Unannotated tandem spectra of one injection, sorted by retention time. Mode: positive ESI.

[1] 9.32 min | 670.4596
main peaks (above 10% of base peak): 670.458
other peaks (below 10%): 667.458 622.036 447.301 389.251

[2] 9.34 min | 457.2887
main peaks (above 10% of base peak): 402.228 401.227 346.172 345.162 289.099
other peaks (below 10%): 457.294 403.226 346.148

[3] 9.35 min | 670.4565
main peaks (above 10% of base peak): 670.456
other peaks (below 10%): 622.029 447.300 311.299

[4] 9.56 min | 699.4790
main peaks (above 10% of base peak): 699.481
other peaks (below 10%): 563.381 505.331 448.308 389.256 240.120

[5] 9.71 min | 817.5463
main peaks (above 10% of base peak): 817.546 537.306
other peaks (below 10%): 538.322 522.309 521.313 184.073

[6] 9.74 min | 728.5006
main peaks (above 10% of base peak): 728.500
other peaks (below 10%): 621.416 563.373 337.107 117.091

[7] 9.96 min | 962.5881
main peaks (above 10% of base peak): 962.592
other peaks (below 10%): 799.540 684.372 683.357 682.346 681.349 519.293 337.269 335.263

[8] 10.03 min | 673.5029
main peaks (above 10% of base peak): 673.503 671.486 337.236
other peaks (below 10%): 669.941 393.260 338.240 337.113 335.217 177.091 162.910

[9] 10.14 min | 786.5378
main peaks (above 10% of base peak): 786.542
other peaks (below 10%): 737.508 621.419 447.289 337.112 233.179 184.073 117.090

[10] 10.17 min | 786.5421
main peaks (above 10% of base peak): 786.540
other peaks (below 10%): 621.423 447.290 389.257 337.105 335.264 186.124 184.075 175.132

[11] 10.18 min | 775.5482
main peaks (above 10% of base peak): 335.260 261.225 184.075
other peaks (below 10%): 772.549 505.340 447.296 336.262 185.078 117.091 108.088

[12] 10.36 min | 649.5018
main peaks (above 10% of base peak): 649.505 647.485 337.232 337.107
other peaks (below 10%): 393.265 338.110 231.088

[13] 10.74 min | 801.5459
main peaks (above 10% of base peak): 801.552 631.493
other peaks (below 10%): 632.495 365.103 203.056 184.073

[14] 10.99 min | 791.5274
main peaks (above 10% of base peak): 791.529 535.290
other peaks (below 10%): 789.542 616.510 615.500 536.292 511.286 365.110 284.821 190.904

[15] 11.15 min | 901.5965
main peaks (above 10% of base peak): 901.600
other peaks (below 10%): 899.125 765.492 707.460 649.435 591.376 533.338 475.290 229.144 117.092

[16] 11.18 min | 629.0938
main peaks (above 10% of base peak): 629.096 375.254
other peaks (below 10%): 525.356 505.330 496.343 438.294 389.253 376.254 261.230

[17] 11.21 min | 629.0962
main peaks (above 10% of base peak): 629.095 376.259 375.252
other peaks (below 10%): 190.902

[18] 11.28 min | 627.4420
main peaks (above 10% of base peak): 625.387 624.382 624.034 612.756 585.536 365.104 231.082 190.902 186.121 158.964

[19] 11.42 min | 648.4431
main peaks (above 10% of base peak): 648.441 337.106
other peaks (below 10%): 563.378 467.308 447.285 429.297 338.108

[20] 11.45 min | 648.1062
main peaks (above 10% of base peak): 648.107 337.105
other peaks (below 10%): 563.376 467.804 447.293 438.795 438.288 409.260 380.242 338.112

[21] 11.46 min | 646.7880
main peaks (above 10% of base peak): 621.414 563.374 447.298 438.290 409.266 389.254 380.249 337.107 135.004 117.093

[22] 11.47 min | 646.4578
main peaks (above 10% of base peak): 632.097 621.430 591.377 554.375 496.330 467.310 447.293 409.268 365.107 337.108

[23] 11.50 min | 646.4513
main peaks (above 10% of base peak): 632.424 621.419 563.371 525.346 467.309 447.297 438.292 409.774 409.269 337.104

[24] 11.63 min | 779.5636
main peaks (above 10% of base peak): 779.564
other peaks (below 10%): 640.501 583.390 525.350 524.330 523.328 497.311 493.670 473.976 415.943

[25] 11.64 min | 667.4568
main peaks (above 10% of base peak): 667.451
other peaks (below 10%): 662.672 652.103 649.409 365.107

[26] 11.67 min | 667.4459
main peaks (above 10% of base peak): 667.451
other peaks (below 10%): 651.767 651.419 452.788 423.274 389.253 365.111 311.300 117.089

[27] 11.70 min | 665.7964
main peaks (above 10% of base peak): 663.487 662.752 652.110 651.770 651.429 563.401 533.335 505.330 438.288 158.964

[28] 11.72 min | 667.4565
main peaks (above 10% of base peak): 667.454
other peaks (below 10%): 652.447 651.769 651.444 621.430 467.310 394.243 389.254 365.725 99.082

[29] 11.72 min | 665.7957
main peaks (above 10% of base peak): 663.456 651.438 621.419 554.378 533.330 505.337 475.290 447.297 158.963 132.989

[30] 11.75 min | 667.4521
main peaks (above 10% of base peak): 667.453
other peaks (below 10%): 651.774 621.427 533.331 525.357 505.341 467.306 438.291 371.239 175.139

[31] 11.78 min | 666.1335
main peaks (above 10% of base peak): 664.463 663.465 608.396 607.392 552.337 551.330 505.339 496.273 495.269 439.204

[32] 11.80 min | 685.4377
main peaks (above 10% of base peak): 685.438

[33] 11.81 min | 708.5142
main peaks (above 10% of base peak): 664.460 663.457 608.398 607.395 552.336 551.331 496.270 495.267 439.206
other peaks (below 10%): 665.463

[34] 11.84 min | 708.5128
main peaks (above 10% of base peak): 665.464 664.457 663.456 608.397 607.393 552.332 551.330 496.270 495.267 439.207

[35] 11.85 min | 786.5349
main peaks (above 10% of base peak): 782.791 125.083 124.088
other peaks (below 10%): 783.288 783.040 663.457 607.391 551.331 495.270 123.092

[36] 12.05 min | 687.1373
main peaks (above 10% of base peak): 687.134 685.437
other peaks (below 10%): 685.328 505.330 467.310 447.303 389.249 380.250 313.195

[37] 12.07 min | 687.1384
main peaks (above 10% of base peak): 687.137 685.438
other peaks (below 10%): 621.423 554.372 496.843 496.329 467.310 447.295 438.297 409.264

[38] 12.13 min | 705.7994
main peaks (above 10% of base peak): 705.801 690.468
other peaks (below 10%): 690.136 641.524 539.346 452.288 423.259 365.106 203.053 190.904

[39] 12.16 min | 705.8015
main peaks (above 10% of base peak): 705.801
other peaks (below 10%): 690.795 690.453 641.510 568.367 510.831 510.321 452.284 423.269 417.251

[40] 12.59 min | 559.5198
main peaks (above 10% of base peak): 559.518 184.980
other peaks (below 10%): 184.887 135.005

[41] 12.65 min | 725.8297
main peaks (above 10% of base peak): 725.830 685.434
other peaks (below 10%): 686.434 679.463 496.332 380.752 337.106 252.970

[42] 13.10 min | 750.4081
main peaks (above 10% of base peak): 712.383 711.379 710.384 709.381

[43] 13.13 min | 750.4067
main peaks (above 10% of base peak): 712.384 711.382 710.384 709.382
other peaks (below 10%): 713.380

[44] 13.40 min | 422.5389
main peaks (above 10% of base peak): 180.986 167.024 149.012 131.003 98.975
other peaks (below 10%): 318.908 304.902

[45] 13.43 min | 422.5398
main peaks (above 10% of base peak): 293.885 167.022 150.018 149.013 131.002 119.002 112.992

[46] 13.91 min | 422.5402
main peaks (above 10% of base peak): 279.935 167.023 149.013 131.004

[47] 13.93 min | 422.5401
main peaks (above 10% of base peak): 393.973 167.020 149.013 131.003 98.975

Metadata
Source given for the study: food fermentation metagenome
Mass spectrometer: maXis
Preparation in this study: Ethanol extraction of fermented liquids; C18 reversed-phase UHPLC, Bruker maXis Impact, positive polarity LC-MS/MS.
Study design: Untargeted LC-MS/MS metabolomics of commercial and homemade fermented beverages and related liquid foods (beer, wine, kombucha, spirits, kefir and others) from the Global FoodOmics project. Samples differ by product type and there is no experimental intervention.
Method: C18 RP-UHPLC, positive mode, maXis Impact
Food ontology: grain_fermented
Material: Grain_mixture_only_brewing
Setting: beverage
Extract: ethanol
Dataset: GFOP - Food - Plate3 fermentedLQ
Accession: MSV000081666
